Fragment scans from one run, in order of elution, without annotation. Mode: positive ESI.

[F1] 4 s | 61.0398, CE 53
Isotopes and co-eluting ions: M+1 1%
mz_array = [61.040,54.921,57.071]
intensity_array = [100,4,3]

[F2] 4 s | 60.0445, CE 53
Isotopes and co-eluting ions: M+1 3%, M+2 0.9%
mz_array = [60.045,52.757]
intensity_array = [100,1]

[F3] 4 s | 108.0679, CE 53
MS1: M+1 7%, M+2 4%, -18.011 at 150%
mz_array = [70.954,78.536,51.916,80.204,100.131,51.887,61.236,53.885]
intensity_array = [100,99,93,86,85,82,80,72]

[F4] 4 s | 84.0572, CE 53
mz_array = [56.050]
intensity_array = [100]

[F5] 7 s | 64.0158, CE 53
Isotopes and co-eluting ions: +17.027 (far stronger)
mz_array = [64.019,61.762]
intensity_array = [100,72]

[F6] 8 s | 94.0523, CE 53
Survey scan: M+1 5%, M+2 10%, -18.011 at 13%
mz_array = [91.953,57.110]
intensity_array = [100,83]

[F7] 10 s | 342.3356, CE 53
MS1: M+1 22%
mz_array = [283.264,342.335,194.999,173.883,57.070]
intensity_array = [100,79,77,74,57]

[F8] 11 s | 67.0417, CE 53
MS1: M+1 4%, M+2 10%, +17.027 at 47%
mz_array = [51.042,56.104,56.263,57.293,54.116,57.375]
intensity_array = [100,97,94,90,90,81]

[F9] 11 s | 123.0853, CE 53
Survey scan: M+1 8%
mz_array = [123.086,80.050,91.952,95.068,104.989,117.941]
intensity_array = [100,20,19,11,11,11]

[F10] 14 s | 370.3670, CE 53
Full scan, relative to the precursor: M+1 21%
mz_array = [163.873,370.366,134.135,224.002,57.070]
intensity_array = [100,98,78,77,67]

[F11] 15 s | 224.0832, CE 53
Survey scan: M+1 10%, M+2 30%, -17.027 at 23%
mz_array = [56.943,125.016,72.937,131.975,113.964,159.970,189.160,188.096,77.028]
intensity_array = [100,86,54,46,36,34,30,29,28]

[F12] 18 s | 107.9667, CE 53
mz_array = [91.950,95.178,71.271,76.305,77.579,59.316]
intensity_array = [100,75,67,64,59,53]

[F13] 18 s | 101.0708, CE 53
mz_array = [60.045,58.029,91.950]
intensity_array = [100,12,10]

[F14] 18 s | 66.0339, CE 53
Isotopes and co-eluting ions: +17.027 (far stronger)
mz_array = [66.034,53.929]
intensity_array = [100,9]

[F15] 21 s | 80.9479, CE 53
mz_array = [54.034,53.998,51.915,66.011]
intensity_array = [100,18,6,5]

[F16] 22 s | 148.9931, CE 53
mz_array = [141.577,75.089,132.426,68.295,74.976,55.323,88.850]
intensity_array = [100,97,95,88,87,84,84]

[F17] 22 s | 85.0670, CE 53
mz_array = [64.369,65.505,52.278]
intensity_array = [100,93,88]

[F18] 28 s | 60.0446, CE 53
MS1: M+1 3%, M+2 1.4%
mz_array = [60.045,60.081]
intensity_array = [100,25]

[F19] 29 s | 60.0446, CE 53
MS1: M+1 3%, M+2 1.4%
mz_array = [54.170,51.146]
intensity_array = [100,99]

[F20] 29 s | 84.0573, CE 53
mz_array = [56.050,56.451,60.485]
intensity_array = [100,31,29]

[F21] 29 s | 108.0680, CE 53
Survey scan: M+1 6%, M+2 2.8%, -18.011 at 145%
mz_array = [79.141,56.716,55.261,50.764]
intensity_array = [100,96,92,88]

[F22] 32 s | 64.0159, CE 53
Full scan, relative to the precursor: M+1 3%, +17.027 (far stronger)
mz_array = [53.222]
intensity_array = [100]

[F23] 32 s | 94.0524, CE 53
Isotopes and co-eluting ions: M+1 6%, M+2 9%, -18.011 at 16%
mz_array = [60.652,50.357]
intensity_array = [100,99]

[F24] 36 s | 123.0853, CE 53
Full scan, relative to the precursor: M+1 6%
mz_array = [123.086,80.050,91.951]
intensity_array = [100,13,12]

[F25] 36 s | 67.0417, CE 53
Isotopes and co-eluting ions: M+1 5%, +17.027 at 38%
mz_array = [61.884,57.873,62.370]
intensity_array = [100,93,85]

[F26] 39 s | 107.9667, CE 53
mz_array = [56.512]
intensity_array = [100]

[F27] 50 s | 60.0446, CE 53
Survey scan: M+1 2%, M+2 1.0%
mz_array = [60.045,58.519]
intensity_array = [100,1]

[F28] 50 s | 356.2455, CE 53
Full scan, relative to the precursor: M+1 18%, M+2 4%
mz_array = [91.950,223.769,226.221,110.940,56.903]
intensity_array = [100,69,65,61,45]

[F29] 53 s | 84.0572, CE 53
mz_array = [56.050,60.018,58.539,56.848,57.166]
intensity_array = [100,60,57,50,49]

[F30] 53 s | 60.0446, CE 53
mz_array = [53.688]
intensity_array = [100]

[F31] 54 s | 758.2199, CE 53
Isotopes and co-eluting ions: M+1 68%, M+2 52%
mz_array = [91.058,73.047,758.223,79.021,62.990,114.074,227.023,61.011,299.062,167.056,81.001,225.044,95.016,229.002,283.032,214.987,223.028,344.978]
intensity_array = [100,23,23,17,14,13,13,11,9,9,8,7,6,5,4,4,3,3]

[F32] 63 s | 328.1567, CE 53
mz_array = [91.952,259.817,229.894,50.921]
intensity_array = [100,59,50,44]

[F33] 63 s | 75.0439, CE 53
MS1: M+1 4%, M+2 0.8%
mz_array = [75.044,50.054]
intensity_array = [100,5]

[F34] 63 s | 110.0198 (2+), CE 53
mz_array = [82.065,91.951,87.004,77.338,158.101,111.945,67.018,77.696,59.609,59.795,50.011]
intensity_array = [100,90,78,71,70,67,63,61,60,57,52]

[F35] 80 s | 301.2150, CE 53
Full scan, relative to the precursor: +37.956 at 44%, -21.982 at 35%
mz_array = [91.950,175.113,234.570,123.430,179.719,104.170]
intensity_array = [100,93,86,84,84,83]

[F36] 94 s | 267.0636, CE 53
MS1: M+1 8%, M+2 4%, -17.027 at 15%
mz_array = [98.984,249.070,91.055,110.106]
intensity_array = [100,75,65,46]

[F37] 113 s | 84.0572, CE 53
mz_array = [56.050,82.117]
intensity_array = [100,41]

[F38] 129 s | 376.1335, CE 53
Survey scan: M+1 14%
mz_array = [127.013,107.863,209.835,86.026,94.859]
intensity_array = [100,24,22,19,19]

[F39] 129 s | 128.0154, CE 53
mz_array = [128.016,102.047,90.042,85.076,78.047,91.050,50.981,59.949,54.966]
intensity_array = [100,58,29,27,23,18,14,14,14]

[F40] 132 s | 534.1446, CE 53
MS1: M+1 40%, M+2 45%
mz_array = [125.016,224.085,207.058,89.039,179.063,116.062,153.070,128.062,99.000,91.952,115.054,90.046,129.071]
intensity_array = [100,14,12,10,9,8,7,5,5,5,5,4,4]

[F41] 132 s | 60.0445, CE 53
mz_array = [60.045,57.798]
intensity_array = [100,2]

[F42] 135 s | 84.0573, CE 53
mz_array = [56.050,78.076,57.045]
intensity_array = [100,28,24]

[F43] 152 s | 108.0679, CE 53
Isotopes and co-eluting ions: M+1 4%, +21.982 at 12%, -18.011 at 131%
mz_array = [52.853]
intensity_array = [100]

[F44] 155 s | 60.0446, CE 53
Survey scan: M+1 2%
mz_array = [60.045,60.081]
intensity_array = [100,22]

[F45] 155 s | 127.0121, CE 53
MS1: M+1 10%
mz_array = [127.013,105.428,68.603,84.061,82.636,71.163,59.531]
intensity_array = [100,59,51,49,49,47,44]

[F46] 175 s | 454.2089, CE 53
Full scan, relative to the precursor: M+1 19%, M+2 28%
mz_array = [125.016,242.140,203.814,353.042,375.784,323.796]
intensity_array = [100,49,46,44,41,39]

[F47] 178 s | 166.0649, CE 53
mz_array = [125.016,89.039,99.000,90.047,59.063,63.023,61.002]
intensity_array = [100,30,17,12,4,4,4]

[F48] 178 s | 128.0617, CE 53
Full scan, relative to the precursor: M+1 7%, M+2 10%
mz_array = [128.062,102.047,90.042,78.047,91.050,64.027,102.081,57.949]
intensity_array = [100,16,12,10,4,3,2,2]

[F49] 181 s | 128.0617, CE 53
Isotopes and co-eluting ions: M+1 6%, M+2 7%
mz_array = [128.062,71.013,88.076,88.040,103.050,81.066,109.040,99.015]
intensity_array = [100,7,5,5,4,3,3,3]

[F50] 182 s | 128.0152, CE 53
mz_array = [128.016,102.047,90.042,78.047,91.050,102.001,95.050,91.950,58.935,57.081]
intensity_array = [100,69,43,22,19,16,10,8,6,6]

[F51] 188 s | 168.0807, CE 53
mz_array = [127.013,89.039,100.997,90.047,63.023]
intensity_array = [100,30,17,12,4]

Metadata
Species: Rattus norvegicus
MS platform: Thermo Q Exactive Orbitrap
Study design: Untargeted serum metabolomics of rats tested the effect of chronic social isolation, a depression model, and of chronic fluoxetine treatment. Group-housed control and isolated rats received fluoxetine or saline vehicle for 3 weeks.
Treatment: fluoxetine
Dose: 15 mg/kg/day
Time: 3 weeks treatment
Material: serum
Health: control (group housed)
Study: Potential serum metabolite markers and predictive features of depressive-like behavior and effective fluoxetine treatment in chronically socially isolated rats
